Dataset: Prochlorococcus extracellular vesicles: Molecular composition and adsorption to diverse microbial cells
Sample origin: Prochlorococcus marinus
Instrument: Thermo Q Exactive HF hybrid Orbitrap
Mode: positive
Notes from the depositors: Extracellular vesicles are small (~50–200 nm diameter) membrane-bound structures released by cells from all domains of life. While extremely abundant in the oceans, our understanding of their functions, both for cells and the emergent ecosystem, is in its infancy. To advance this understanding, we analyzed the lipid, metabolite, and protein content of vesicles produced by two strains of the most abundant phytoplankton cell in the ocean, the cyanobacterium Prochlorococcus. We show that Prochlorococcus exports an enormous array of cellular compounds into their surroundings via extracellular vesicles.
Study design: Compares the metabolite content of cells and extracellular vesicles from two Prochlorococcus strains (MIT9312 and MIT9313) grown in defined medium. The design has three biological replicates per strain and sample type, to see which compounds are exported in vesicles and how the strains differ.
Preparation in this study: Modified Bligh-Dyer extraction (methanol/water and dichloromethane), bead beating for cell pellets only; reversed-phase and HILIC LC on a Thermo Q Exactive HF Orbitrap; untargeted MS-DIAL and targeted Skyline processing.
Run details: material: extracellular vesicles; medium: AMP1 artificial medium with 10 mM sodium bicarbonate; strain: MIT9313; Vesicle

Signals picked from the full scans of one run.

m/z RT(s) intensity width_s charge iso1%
148.087 7 2.1e5 3 - -
155.118 7 2.0e5 5 - -
127.050 7 2.0e5 21 - -
158.093 7 1.9e5 6 - -
155.093 7 1.9e5 6 - -
123.092 7 1.9e5 5 - -
180.113 7 1.7e5 5 - -
131.082 7 1.7e5 5 - -
177.113 7 1.7e5 3 - -
169.097 7 1.7e5 6 - -
144.102 7 1.6e5 6 - -
134.071 7 1.5e5 6 - -
86.097 7 1.5e5 4 - -
141.077 7 1.5e5 7 - -
135.066 7 1.4e5 7 - -
159.113 7 1.3e5 5 - -
112.062 7 1.3e5 3 - -
142.086 7 1.2e5 5 - -
172.108 7 1.2e5 5 - -
82.066 7 1.2e5 6 - -
151.087 7 1.2e5 14 - -
198.124 7 1.0e5 9 - -
196.108 7 1.0e5 4 - -
193.109 7 9.9e4 10 - -
150.091 7 9.6e4 9 - -
185.116 7 9.4e4 10 - -
105.043 8 3.3e5 6 - -
269.898 8 2.8e5 4 - -
297.913 8 2.6e5 4 - -
375.862 8 2.1e5 3 - -
362.023 8 2.0e5 6 - -
99.067 8 1.7e5 7 - -
200.894 8 1.7e5 3 - -
186.918 8 1.7e5 3 - -
136.076 8 1.5e5 7 - -
180.102 8 1.2e5 19 - -
195.088 8 6.4e4 20 - -
183.113 8 5.9e4 11 - -
194.129 8 5.5e4 18 - -
156.102 8 5.1e4 15 - -
147.959 9 3.4e5 6 - -
148.993 9 2.9e5 24 - -
256.059 9 1.4e5 46 - -
252.025 9 1.2e5 15 - -
202.975 9 9.1e4 13 - -
215.077 9 8.9e4 16 - -
95.025 9 8.4e4 163 - -
152.071 9 7.6e4 15 - -
138.055 9 6.6e4 16 - -
294.952 9 6.6e4 105 - -
207.124 9 6.1e4 11 - -
211.119 9 5.1e4 11 - -
212.033 10 2.2e5 28 - -
123.941 10 7.8e4 9 - -
298.909 10 4.8e4 40 - -
154.086 11 4.7e4 115 - -
166.975 12 1.0e5 27 - -
186.952 12 3.7e4 16 - -
140.959 13 4.8e4 88 - -
208.934 13 3.8e4 5 - -
94.066 14 5.3e5 35 - -
136.022 14 4.4e4 64 - -
95.044 14 3.8e4 27 - -
136.112 15 6.7e4 45 - -
124.041 15 4.0e4 7 - -
106.066 16 5.3e4 88 - -
122.097 17 1.2e5 59 - -
95.069 17 3.7e4 19 - -
116.107 18 2.5e5 51 - -
108.081 18 2.2e5 41 - -
88.113 19 2.5e5 106 - -
142.119 19 1.5e5 12 - -
130.065 19 8.4e4 79 - -
150.128 19 5.1e4 114 - -
206.104 19 3.6e4 14 - -
156.991 20 4.2e4 95 - -
124.041 20 3.9e4 7 - -
536.166 21 1.2e5 127 1 54
214.100 23 4.9e4 51 - -
176.093 24 4.1e4 105 - -
91.051 29 7.6e4 76 - -
588.457 29 5.9e4 309 - -
176.875 31 3.7e4 33 - -
103.132 32 8.0e4 110 - -
249.185 34 3.9e4 25 - -
124.041 38 4.2e4 6 - -
142.119 42 1.5e5 7 - -
249.185 42 3.7e4 59 - -
124.041 44 4.8e4 19 - -
95.044 47 3.8e4 21 - -
357.098 48 4.4e4 93 - -
406.203 52 3.8e4 24 - -
185.092 52 3.8e4 14 - -
131.126 53 3.6e4 15 - -
120.091 59 3.5e4 49 - -
124.041 60 4.1e4 26 - -
195.149 60 3.8e4 89 - -
216.085 61 6.4e4 19 - -
158.027 61 5.3e4 24 - -
123.075 61 3.7e4 49 - -
231.116 62 1.2e5 22 - -
179.064 62 6.5e4 42 - -
324.077 62 4.5e4 21 - -
185.115 62 4.0e4 31 - -
84.058 63 3.8e4 94 - -
119.069 63 3.6e4 18 - -
188.958 65 4.9e4 144 - -
207.186 67 4.2e4 132 - -
238.119 67 4.2e4 70 - -
206.104 67 3.9e4 36 - -
232.119 67 3.7e4 11 - -
423.183 68 3.6e4 63 - -
197.129 70 3.6e4 53 - -
365.136 71 4.3e4 87 - -
124.041 72 4.7e4 19 - -
279.019 72 3.6e4 17 - -
165.062 73 5.6e4 110 - -
684.203 75 3.7e4 44 - -
208.939 75 3.7e4 33 - -
341.037 76 4.7e4 88 - -
82.946 76 3.5e4 5 - -
157.170 77 3.9e5 112 - -
95.044 78 4.0e4 29 - -
266.866 80 3.7e4 21 - -
220.925 81 4.3e4 76 - -
432.280 82 4.0e4 30 - -
192.945 83 3.6e4 75 - -
231.186 86 4.7e4 13 - -
492.324 86 3.9e4 105 - -
264.145 87 3.7e4 20 - -
158.173 88 4.3e4 93 - -
165.139 88 4.1e4 116 - -
124.041 89 4.4e4 11 - -
172.206 92 4.5e4 41 - -
141.202 95 4.5e4 9 - -
272.970 101 2.6e5 105 - -
405.200 101 2.1e5 29 - -
158.097 101 1.4e5 33 - -
144.081 101 1.1e5 16 - -
112.062 101 1.0e5 17 - -
193.134 101 9.6e4 19 - -
335.158 101 9.0e4 15 - -
324.077 101 8.0e4 10 - -
306.030 101 7.6e4 32 - -
244.002 101 6.1e4 29 - -
244.191 101 5.7e4 108 - -
339.345 101 5.4e4 100 - -
216.085 101 5.3e4 35 - -
158.027 101 5.1e4 28 - -
107.061 101 4.8e4 26 - -
269.035 101 4.1e4 24 - -
205.108 101 4.1e4 92 - -
332.186 101 4.0e4 93 - -
352.321 101 4.0e4 71 - -
148.112 101 3.9e4 27 - -
180.138 101 3.9e4 17 - -
264.145 101 3.7e4 15 - -
136.076 101 3.6e4 46 - -
169.980 101 3.6e4 22 - -
120.056 101 3.5e4 12 - -
787.464 102 4.2e5 6 1 49
789.480 102 4.2e5 6 1 42
815.496 102 2.3e5 7 1 49
736.513 102 1.7e5 6 - -
817.511 102 1.6e5 7 1 47
231.116 102 1.3e5 17 - -
811.464 102 1.2e5 7 - -
547.473 102 1.1e5 5 - -
313.176 102 1.1e5 29 - -
801.445 102 1.1e5 7 - -
809.449 102 1.1e5 6 - -
738.528 102 7.5e4 5 - -
511.258 102 6.8e4 5 - -
444.271 102 6.7e4 7 - -
539.289 102 6.6e4 4 - -
326.900 102 6.3e4 13 - -
240.143 102 5.9e4 27 - -
837.478 102 5.3e4 5 - -
549.488 102 5.3e4 5 - -
240.171 102 4.9e4 40 - -
194.129 102 4.7e4 62 - -
680.480 102 4.7e4 48 - -
371.363 102 4.6e4 32 - -
94.546 102 4.3e4 11 - -
352.201 102 3.9e4 23 - -
232.119 102 3.8e4 15 - -
198.149 102 3.8e4 91 - -
297.159 102 3.7e4 11 - -
190.107 102 3.5e5 10 - -
806.509 102 2.5e5 6 1 39
756.493 102 1.8e5 6 - -
261.121 102 1.7e5 9 - -
813.483 102 1.4e5 7 1 52
842.530 102 1.0e5 6 1 50
313.274 102 9.7e4 6 - -
300.192 102 9.3e4 6 - -
829.476 102 8.4e4 6 - -
779.460 102 7.9e4 4 - -
285.242 102 7.7e4 6 - -
831.491 102 7.0e4 5 - -
